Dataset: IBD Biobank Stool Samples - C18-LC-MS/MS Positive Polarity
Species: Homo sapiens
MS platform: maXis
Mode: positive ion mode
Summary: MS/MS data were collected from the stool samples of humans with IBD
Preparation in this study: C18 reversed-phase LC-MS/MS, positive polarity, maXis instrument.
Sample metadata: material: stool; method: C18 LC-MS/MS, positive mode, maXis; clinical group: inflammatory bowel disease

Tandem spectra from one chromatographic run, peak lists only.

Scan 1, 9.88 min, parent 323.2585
ABUNDANT (over 40%): 323.259 / 131.079 / 187.143 / 213.154 / 159.109 / 147.108 | LESS ABUNDANT (10 to 40%): 185.123 / 109.095 / 173.122 / 269.212 / 157.095 / 175.143 / 227.167 / 117.066 / 121.094 / 161.122 / 229.186 / 105.063 / 241.182 / 133.094 / 201.152 / 145.115 / 275.139 / 119.078 / 189.153 / 123.112 / 134.097 / 145.093

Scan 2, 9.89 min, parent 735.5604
ABUNDANT (over 40%): 359.278 | LESS ABUNDANT (10 to 40%): 323.258 / 341.269 / 360.283 / 249.175 / 195.128 / 149.125 / 135.111 / 163.141 / 209.143 / 177.156 | LOW ABUNDANCE (up to 10%): 263.192 / 181.114 / 277.200 / 167.096 / 219.163 / 203.173 / 189.156 / 123.111 / 324.265 / 151.104 / 223.156 / 191.170 / 177.119 / 146.088 / 245.214 / 259.194 / 342.267

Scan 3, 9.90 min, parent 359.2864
ABUNDANT (over 40%): 135.113 / 149.128 / 121.099 / 107.082 / 109.099 / 163.143 | LESS ABUNDANT (10 to 40%): 359.285 / 147.113 / 161.128 / 195.132 / 95.083 / 133.098 / 249.179 / 175.144 / 177.122 / 189.158 / 119.083 / 177.158 / 263.194 / 181.118 / 123.112 / 151.108 / 203.173 / 217.189 / 167.103 / 105.068 / 163.107 / 93.068

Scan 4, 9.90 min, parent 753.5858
ABUNDANT (over 40%): 359.286 | LESS ABUNDANT (10 to 40%): 360.289 / 341.276 / 149.128 / 323.265 / 195.132 | LOW ABUNDANCE (up to 10%): 163.143 / 249.179 / 135.113 / 263.194 / 177.159 / 209.148 / 223.163 / 342.278 / 245.219 / 181.118 / 235.162 / 361.291 / 191.174 / 237.178 / 109.099 / 205.153 / 217.189 / 203.174 / 121.098 / 151.108 / 277.210 / 189.158

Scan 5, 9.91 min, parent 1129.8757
ABUNDANT (over 40%): 359.288 | LESS ABUNDANT (10 to 40%): 360.290 / 341.276 | LOW ABUNDANCE (up to 10%): 323.266 / 342.280 / 149.129 / 195.133 / 249.179 / 361.292 / 223.164 / 209.148 / 177.160 / 263.194 / 169.118

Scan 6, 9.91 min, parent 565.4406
ABUNDANT (over 40%): 359.285 / 149.128 | LESS ABUNDANT (10 to 40%): 135.113 / 163.143 / 360.288 / 195.132 / 323.263 / 341.275 / 121.098 / 181.117 / 109.098 / 177.159 / 209.147 / 249.179 / 263.193 / 217.190 / 177.121 / 107.083 / 191.175 / 151.108 / 203.174 / 189.158 / 187.144 | LOW ABUNDANCE (up to 10%): 342.279 / 175.141 / 223.164 / 245.219 / 167.100

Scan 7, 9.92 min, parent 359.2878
ABUNDANT (over 40%): 135.114 / 149.129 / 121.099 / 109.098 / 107.083 | LESS ABUNDANT (10 to 40%): 163.145 / 359.286 / 95.083 / 147.113 / 189.160 / 133.098 / 161.129 / 195.133 / 177.159 / 249.178 / 119.083 / 175.144 / 136.117 / 151.108 / 177.123 / 123.114 / 203.175 / 93.068 / 105.067 / 181.117 / 145.098 / 163.107 / 263.194

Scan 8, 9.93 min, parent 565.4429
ABUNDANT (over 40%): 359.286 | LESS ABUNDANT (10 to 40%): 149.129 / 360.289 / 323.264 / 195.134 / 249.178 / 263.195 / 135.114 / 163.145 / 177.159 / 209.149 / 341.275 / 121.097 / 150.131 / 189.159 / 205.155 / 137.129 / 217.190 / 95.082 | LOW ABUNDANCE (up to 10%): 109.099 / 203.175 / 223.163 / 190.160 / 191.171 / 245.221 / 181.117 / 324.268 / 167.102

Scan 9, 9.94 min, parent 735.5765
ABUNDANT (over 40%): 359.287 | LESS ABUNDANT (10 to 40%): 360.294 / 323.267 / 149.129 / 341.276 / 249.181 / 195.133 / 181.117 / 277.210 / 205.155 / 301.134 / 245.220 / 177.158 / 135.115 / 121.097 / 163.142 / 217.192 / 235.160 | LOW ABUNDANCE (up to 10%): 203.173 / 250.179 / 342.273 / 324.264 / 189.159 / 259.207 / 245.182 / 455.305 / 151.110 / 191.177

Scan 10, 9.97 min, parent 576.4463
ABUNDANT (over 40%): 301.141 | LESS ABUNDANT (10 to 40%): 149.023 / 359.294 | LOW ABUNDANCE (up to 10%): 302.144 / 399.284 / 135.116 / 400.282 / 133.083 / 205.084 / 209.162 / 249.180 / 360.296 / 149.132 / 163.146 / 341.284 / 195.138

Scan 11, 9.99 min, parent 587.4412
ABUNDANT (over 40%): 299.142 / 180.104 | LESS ABUNDANT (10 to 40%): 303.175 / 300.145 / 464.222 / 301.155 | LOW ABUNDANCE (up to 10%): 399.300 / 124.079 / 133.087 / 181.105 / 144.076 / 146.098 / 465.228 / 304.183 / 211.153 / 211.095 / 155.072 / 241.142 / 307.229 / 297.135 / 466.234 / 284.122

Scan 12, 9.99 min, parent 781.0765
ABUNDANT (over 40%): 359.300 / 413.219 / 431.233 | LESS ABUNDANT (10 to 40%): 771.512 / 400.299 / 414.222 / 772.521 / 133.087 / 357.284 / 257.237 / 399.298 / 195.138 / 242.205 / 277.217 / 351.315 / 401.338 / 415.215 / 181.121 / 360.306 / 401.299 / 433.235 / 136.125 / 109.104 / 137.138 / 411.195 / 235.787 / 245.138 / 369.329

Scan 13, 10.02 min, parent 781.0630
ABUNDANT (over 40%): 359.291 / 400.293 / 771.514 / 360.296 | LESS ABUNDANT (10 to 40%): 399.283 / 102.067 / 414.222 / 401.291 / 413.212 / 431.224 / 409.275 / 205.162 / 133.088 / 212.055 / 163.150 / 341.286 / 177.115 / 415.220 / 291.237 / 249.183 / 402.994 / 189.160 / 177.157 / 357.278 / 432.234 / 263.197 / 394.223 / 647.842

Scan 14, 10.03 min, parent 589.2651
ABUNDANT (over 40%): 299.120 / 180.090 | LESS ABUNDANT (10 to 40%): 303.151 / 300.123 / 301.135 / 464.188 | LOW ABUNDANCE (up to 10%): 181.094 / 465.192 / 133.076 / 304.152 / 124.069 / 343.143 / 211.131 / 144.068 / 297.105

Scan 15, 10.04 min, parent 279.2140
ABUNDANT (over 40%): 149.014 | LESS ABUNDANT (10 to 40%): 150.017 / 121.021

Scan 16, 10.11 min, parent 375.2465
ABUNDANT (over 40%): 161.114 / 147.100 / 135.101 / 149.115 / 133.085 / 121.088 / 357.238 / 339.228 / 105.058 / 107.073 / 119.072 / 175.127 | LESS ABUNDANT (10 to 40%): 159.098 / 189.143 / 201.141 / 162.117 / 215.156 / 321.222 / 163.130 / 229.132 / 109.090 / 187.126 / 195.116 / 261.154 / 211.124 / 131.070 / 181.101 / 136.105

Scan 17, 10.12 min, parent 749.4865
ABUNDANT (over 40%): 357.239 | LESS ABUNDANT (10 to 40%): 339.230 / 358.241 / 375.246 | LOW ABUNDANCE (up to 10%): 135.101 / 161.114 / 340.231 / 147.100 / 321.222 / 376.249 / 175.128 / 359.244 / 229.133 / 195.116 / 149.115 / 215.154 / 207.114

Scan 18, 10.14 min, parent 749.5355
ABUNDANT (over 40%): 357.261 | LESS ABUNDANT (10 to 40%): 339.252 / 358.264 / 375.271 / 340.254 | LOW ABUNDANCE (up to 10%): 161.124 / 135.110 / 175.139 / 147.109 / 321.241 / 229.147 / 376.273 / 247.158 / 195.128 / 149.125 / 189.153 / 201.153 / 359.267 / 207.126 / 121.095

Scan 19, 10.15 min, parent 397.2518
ABUNDANT (over 40%): 397.251 | LESS ABUNDANT (10 to 40%): 285.025 / 159.102 | LOW ABUNDANCE (up to 10%): 109.092 / 135.109 / 342.087 / 395.210 / 173.126 / 358.262 / 167.027 / 223.159 / 243.212 / 123.075 / 113.960 / 136.031 / 226.114 / 301.156 / 149.127 / 195.122 / 107.050 / 304.224 / 352.096 / 150.086 / 216.166 / 235.088 / 284.146 / 273.082 / 339.174

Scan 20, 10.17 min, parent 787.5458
ABUNDANT (over 40%): 449.273 / 787.548 / 431.260 / 413.246 | LESS ABUNDANT (10 to 40%): 397.284 / 450.273 / 432.267 / 414.284 / 133.087 / 357.286 / 447.237 | LOW ABUNDANCE (up to 10%): 414.256 / 306.286 / 451.282 / 177.118 / 600.893 / 600.393 / 414.270 / 144.080 / 649.839 / 188.117 / 415.285 / 288.178 / 389.770 / 146.098 / 199.133 / 652.284 / 375.316

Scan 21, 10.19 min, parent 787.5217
ABUNDANT (over 40%): 449.257 / 787.521 / 431.252 | LESS ABUNDANT (10 to 40%): 450.262 / 413.237 / 177.112 / 447.229 / 378.205 / 432.250 / 414.240 / 415.171 / 397.271 / 406.250 / 188.105 / 429.219 | LOW ABUNDANCE (up to 10%): 413.183 / 545.188 / 155.097 / 161.099 / 431.303 / 124.080 / 210.115 / 357.291 / 467.342 / 211.151 / 361.188 / 711.479 / 136.079

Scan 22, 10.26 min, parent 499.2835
ABUNDANT (over 40%): 499.285 | LESS ABUNDANT (10 to 40%): 481.278 / 466.219 / 484.227 / 497.309 / 482.276 / 171.101 / 357.195 | LOW ABUNDANCE (up to 10%): 262.128 / 485.255 / 467.233 / 118.074 / 165.070 / 171.139 / 466.324 / 270.032 / 65.075 / 393.206 / 449.209 / 480.296 / 355.154 / 191.043 / 221.134 / 279.136 / 493.492 / 323.213 / 117.051 / 280.133

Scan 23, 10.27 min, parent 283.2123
ABUNDANT (over 40%): 107.065 / 135.092 / 121.079 / 149.105 / 95.068 / 109.081 | LESS ABUNDANT (10 to 40%): 163.117 / 125.074 / 97.047 / 177.131 / 139.087 / 111.060 / 93.052 / 123.095 / 153.100 / 247.195 / 111.097 / 97.085 / 167.109 / 191.142 / 91.037 / 122.083 / 195.139 / 108.067 | LOW ABUNDANCE (up to 10%): 150.110 / 205.157 / 165.131 / 98.049

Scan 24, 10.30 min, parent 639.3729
ABUNDANT (over 40%): 357.166 / 339.159 | LESS ABUNDANT (10 to 40%): 375.174 / 321.151 / 358.172 / 639.372 / 340.165 / 376.181 / 177.081 | LOW ABUNDANCE (up to 10%): 343.152 / 359.170 / 341.141 / 337.139 / 322.159 / 133.061 / 232.084 / 210.075 / 134.070 / 221.100 / 144.053 / 346.207 / 341.099 / 358.224 / 377.063 / 280.110 / 190.083 / 235.756 / 355.121

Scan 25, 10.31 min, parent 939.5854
ABUNDANT (over 40%): 639.373 | LESS ABUNDANT (10 to 40%): 357.167 / 640.376 / 339.159 / 375.174 | LOW ABUNDANCE (up to 10%): 641.375 / 376.178 / 358.168 / 340.161

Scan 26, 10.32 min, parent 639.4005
ABUNDANT (over 40%): 357.183 / 339.174 / 375.192 | LESS ABUNDANT (10 to 40%): 639.403 / 340.179 / 358.186 / 321.167 / 144.059 | LOW ABUNDANCE (up to 10%): 166.067 / 177.087 / 133.068 / 376.196 / 124.065 / 341.176 / 188.079 / 337.131 / 210.095 / 111.056 / 343.163 / 346.227 / 359.180 / 339.236 / 377.190 / 323.214 / 331.129 / 375.249 / 393.279 / 337.087

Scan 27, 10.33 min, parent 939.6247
ABUNDANT (over 40%): 639.401 / 357.184 | LESS ABUNDANT (10 to 40%): 640.403 / 375.191 / 339.174 | LOW ABUNDANCE (up to 10%): 641.402 / 358.186 / 340.177 / 376.195

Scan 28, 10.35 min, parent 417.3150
ABUNDANT (over 40%): 137.052 | LESS ABUNDANT (10 to 40%): 177.081 / 163.065 / 355.178 / 191.097 / 138.058 / 339.203 / 175.068 / 207.097 | LOW ABUNDANCE (up to 10%): 165.081 / 203.095 / 188.078 / 189.071 / 179.098 / 357.211 / 193.183 / 322.199 / 150.086 / 163.138 / 189.152 / 151.066 / 182.997 / 100.910 / 62.063 / 205.094 / 175.104 / 199.146 / 357.291

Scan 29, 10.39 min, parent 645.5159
ABUNDANT (over 40%): 345.243 / 346.276 | LESS ABUNDANT (10 to 40%): 177.115 / 347.283 / 166.095 / 347.254 / 343.228 / 133.085 / 345.201 / 144.080 / 102.072 | LOW ABUNDANCE (up to 10%): 199.096 / 265.147 / 146.094 / 344.227 / 361.220 / 274.008 / 468.929 / 124.084 / 322.236 / 441.271 / 346.174 / 191.779 / 224.090 / 142.058 / 419.220 / 357.072 / 250.807

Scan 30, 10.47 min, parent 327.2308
ABUNDANT (over 40%): 327.231 | LESS ABUNDANT (10 to 40%): 149.015 / 186.225 / 187.172 / 245.244 / 251.191 / 222.142 / 181.103 / 229.096 / 154.997 / 169.900 / 233.194 / 132.960 / 244.116 | LOW ABUNDANCE (up to 10%): 123.119 / 177.081 / 184.195 / 272.243 / 158.153 / 237.187 / 258.148 / 325.217 / 122.972 / 137.129 / 161.129 / 319.222 / 167.036 / 230.199

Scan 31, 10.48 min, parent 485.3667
ABUNDANT (over 40%): 485.362 | LESS ABUNDANT (10 to 40%): 149.137 / 107.084 | LOW ABUNDANCE (up to 10%): 483.305 / 482.378 / 166.109 / 424.374 / 152.061 / 144.076 / 289.243 / 189.168 / 356.215 / 167.089 / 175.984 / 93.070 / 153.064 / 163.026 / 212.128 / 321.256 / 95.087 / 290.150 / 321.213 / 121.108 / 341.263 / 134.110 / 184.032 / 339.227 / 482.435

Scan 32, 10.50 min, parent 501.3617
ABUNDANT (over 40%): 501.363 / 171.117 / 466.282 / 484.289 | LESS ABUNDANT (10 to 40%): 467.287 / 262.167 / 205.100 / 397.184 / 329.138 / 131.092 / 483.252 / 102.072 / 499.368 / 246.163 / 242.100 / 179.104 / 340.056 / 122.005 / 255.001 / 265.039 / 394.225 / 485.293 / 228.178 / 283.157 / 438.235 / 177.083 / 492.190 / 177.056

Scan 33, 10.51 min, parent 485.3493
ABUNDANT (over 40%): 485.348 | LESS ABUNDANT (10 to 40%): 302.039 / 189.106 / 194.152 / 223.080 / 193.148 / 299.048 / 135.120 / 219.108 / 337.207 | LOW ABUNDANCE (up to 10%): 178.970 / 191.063 / 214.172 / 95.088 / 160.042 / 297.249 / 321.269 / 180.113 / 382.228 / 123.121 / 166.093 / 482.275 / 175.151 / 207.052 / 207.165 / 371.195 / 423.348 / 164.149

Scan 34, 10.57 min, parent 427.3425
ABUNDANT (over 40%): 165.087 | LESS ABUNDANT (10 to 40%): 205.114 / 133.097 / 371.168 / 135.123 / 137.097 / 159.111 / 165.201 / 193.997 / 273.057 / 293.175 / 323.958 / 126.141 / 279.257 / 287.117 / 299.178 / 346.189 / 179.101 / 241.058 / 252.264 / 272.886 / 289.164 / 90.025 / 111.040 / 145.009 / 240.903 / 271.152 / 163.140

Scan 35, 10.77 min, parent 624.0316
ABUNDANT (over 40%): 622.030 | LESS ABUNDANT (10 to 40%): 540.008 | LOW ABUNDANCE (up to 10%): 477.986 / 393.968 / 475.991 / 558.020 / 413.980 / 415.973 / 455.990

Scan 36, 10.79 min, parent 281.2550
ABUNDANT (over 40%): 149.026 | LESS ABUNDANT (10 to 40%): 135.119 / 150.031 / 121.032 / 109.102 / 189.060 / 95.087 / 141.980 / 164.110 / 222.228 / 107.092 / 223.200 / 121.098 / 149.135 / 151.035 / 113.862 / 108.093 / 245.224 | LOW ABUNDANCE (up to 10%): 96.057 / 123.121 / 263.254 / 98.988 / 275.151 / 134.998 / 195.136 / 251.144 / 203.181 / 149.102

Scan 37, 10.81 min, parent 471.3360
ABUNDANT (over 40%): 471.337 | LESS ABUNDANT (10 to 40%): 321.275 / 469.333 / 177.152 / 322.274 | LOW ABUNDANCE (up to 10%): 327.224 / 469.378 / 151.040 / 221.114 / 223.001 / 212.107 / 158.075 / 107.084 / 271.095 / 374.924 / 275.924 / 323.216 / 286.164 / 147.043 / 197.075 / 226.117 / 174.141 / 213.034 / 249.196 / 286.966 / 313.136 / 400.248 / 447.223

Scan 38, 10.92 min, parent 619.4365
ABUNDANT (over 40%): 540.006 / 477.987 | LESS ABUNDANT (10 to 40%): 558.013 / 475.993 / 393.971 / 413.980 / 541.006 / 455.980 / 415.968 / 133.086 / 289.949 / 351.967 / 290.931 / 353.959 / 232.926 / 331.957 / 247.925 | LOW ABUNDANCE (up to 10%): 166.088 / 540.129 / 352.951 / 371.964 / 619.434 / 218.127 / 243.112 / 287.948 / 320.916 / 457.983 / 373.962

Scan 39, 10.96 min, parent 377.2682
ABUNDANT (over 40%): 377.265 | LESS ABUNDANT (10 to 40%): 131.002 / 337.208 / 319.196 / 147.041 / 338.204 / 339.220 / 335.170 | LOW ABUNDANCE (up to 10%): 355.214 / 356.234 / 106.068 / 138.072 / 161.068 / 206.126 / 153.040 / 219.069 / 199.143 / 292.128 / 105.073 / 162.122 / 312.193 / 309.222 / 122.100 / 329.225 / 135.047 / 375.254 / 231.092 / 320.196

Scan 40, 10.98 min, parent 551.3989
ABUNDANT (over 40%): 374.257 / 337.203 | LESS ABUNDANT (10 to 40%): 197.120 / 319.202 / 374.760 / 206.124 / 131.003 / 243.143 / 199.121 / 320.200 / 375.257 / 338.207 / 149.010 / 263.241 / 393.234 / 223.049 / 133.004 / 355.210 / 133.084 / 221.135 / 107.092 / 337.258 | LOW ABUNDANCE (up to 10%): 356.212 / 333.253 / 394.778 / 493.283 / 335.168 / 124.082

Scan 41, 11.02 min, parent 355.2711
ABUNDANT (over 40%): 263.224 / 121.099 / 109.097 / 123.112 / 107.084 / 95.084 / 245.217 / 147.110 | LESS ABUNDANT (10 to 40%): 93.066 / 135.115 / 149.128 / 119.083 / 264.228 / 189.157 / 246.213 / 161.126 / 105.068 / 96.087 / 133.098 / 151.142 / 337.266 / 137.128 / 91.052 / 148.120 / 111.074 / 122.100 / 179.175 / 163.142

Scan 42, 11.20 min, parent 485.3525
ABUNDANT (over 40%): 485.355 | LESS ABUNDANT (10 to 40%): 439.279 / 483.320 / 188.105 / 182.117 / 322.275 / 152.100 | LOW ABUNDANCE (up to 10%): 354.148 / 467.219 / 133.085 / 140.065 / 182.077 / 329.208 / 429.350 / 208.946 / 335.247 / 413.692 / 436.206 / 203.931 / 222.144 / 318.080 / 281.178 / 175.900 / 314.291 / 479.231 / 482.317 / 261.057 / 184.132

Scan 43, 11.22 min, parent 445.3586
ABUNDANT (over 40%): 165.089 | LESS ABUNDANT (10 to 40%): 136.073 / 165.053 / 182.080 / 137.092 / 166.090 | LOW ABUNDANCE (up to 10%): 177.089 / 203.100 / 119.050 / 443.322 / 263.268 / 317.169 / 427.351 / 123.043 / 143.100 / 149.092 / 107.082 / 140.070 / 147.043 / 163.113 / 165.133 / 322.812 / 193.055 / 342.165 / 137.048 / 182.936 / 124.048 / 333.147

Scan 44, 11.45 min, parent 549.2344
ABUNDANT (over 40%): 549.233 / 521.241 | LESS ABUNDANT (10 to 40%): 493.250 / 421.221 / 433.194 / 522.242 / 293.167 / 166.088 / 422.232 / 494.244 / 329.185 / 137.046 / 311.184 / 330.187 / 420.225 | LOW ABUNDANCE (up to 10%): 267.085 / 197.129 / 232.129 / 144.072 / 390.014 / 489.216 / 229.190 / 420.353 / 449.220 / 434.236 / 92.055 / 359.246 / 102.064

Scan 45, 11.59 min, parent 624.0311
ABUNDANT (over 40%): 622.021 | LESS ABUNDANT (10 to 40%): 539.999 | LOW ABUNDANCE (up to 10%): 558.007 / 475.982 / 477.983 / 622.116 / 393.969

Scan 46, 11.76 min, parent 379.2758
ABUNDANT (over 40%): 379.272 | LESS ABUNDANT (10 to 40%): 339.210 / 263.102 / 357.210 / 134.903 / 152.998 / 357.235 / 202.842 / 149.010 | LOW ABUNDANCE (up to 10%): 94.867 / 161.022 / 167.019 / 340.229 / 341.183 / 166.027 / 103.019 / 361.225 / 214.132 / 257.111 / 320.238 / 107.085 / 126.988 / 241.063 / 301.145 / 333.133 / 345.200 / 166.121 / 269.068

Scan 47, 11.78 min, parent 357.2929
ABUNDANT (over 40%): 135.114 / 265.247 / 121.099 | LESS ABUNDANT (10 to 40%): 247.235 / 149.129 / 107.083 / 95.084 / 163.144 / 339.280 / 191.175 / 109.100 / 123.115 / 137.129 / 165.160 / 97.064 / 93.068 / 151.142 / 122.106 / 266.249 | LOW ABUNDANCE (up to 10%): 111.113 / 340.279 / 248.243 / 91.051 / 139.106 / 111.080 / 136.118 / 167.136 / 130.080

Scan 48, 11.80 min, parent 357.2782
ABUNDANT (over 40%): 121.094 / 135.108 / 265.236 / 339.268 / 149.123 | LESS ABUNDANT (10 to 40%): 247.227 / 163.137 / 109.094 / 111.109 / 107.080 / 95.080 / 123.109 / 167.129 / 111.077 / 91.047 / 93.066 / 125.088 / 139.105 / 168.141 / 165.153 / 177.155 / 97.058 / 248.229 / 191.167 | LOW ABUNDANCE (up to 10%): 164.139 / 97.095 / 113.091 / 150.126

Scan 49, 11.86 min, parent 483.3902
ABUNDANT (over 40%): 483.394 | LESS ABUNDANT (10 to 40%): 481.349 / 453.384 / 161.069 / 167.122 / 287.249 / 205.210 | LOW ABUNDANCE (up to 10%): 454.389 / 140.076 / 150.092 / 190.094 / 336.186 / 149.030 / 289.940 / 321.283 / 166.034 / 209.112 / 349.201 / 269.132 / 156.996 / 310.099 / 379.185 / 172.990 / 285.080 / 203.080 / 313.170 / 455.395 / 233.068

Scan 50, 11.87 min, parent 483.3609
ABUNDANT (over 40%): 483.360 | LESS ABUNDANT (10 to 40%): 453.370 / 166.995 / 321.265 / 255.064 / 481.339 / 188.996 / 62.033 / 140.061 / 219.130 | LOW ABUNDANCE (up to 10%): 451.324 / 124.996 / 210.100 / 156.063 / 383.317 / 349.174 / 387.790 / 123.114 / 266.273 / 327.219 / 395.231 / 373.216 / 353.104 / 180.094 / 388.037 / 155.015 / 125.051 / 195.113

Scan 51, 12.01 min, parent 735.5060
ABUNDANT (over 40%): 735.512 / 133.082 | LESS ABUNDANT (10 to 40%): 177.110 / 366.793 / 418.000 / 449.718 / 355.248 / 733.417 / 350.234 / 166.091 / 556.025 / 232.121 / 123.037 / 223.113 / 689.360 / 144.074 / 566.413 / 608.528 / 612.010 / 275.085 / 158.976 / 191.134 / 211.123 / 464.691 / 694.992 / 369.279 / 491.266 / 527.295
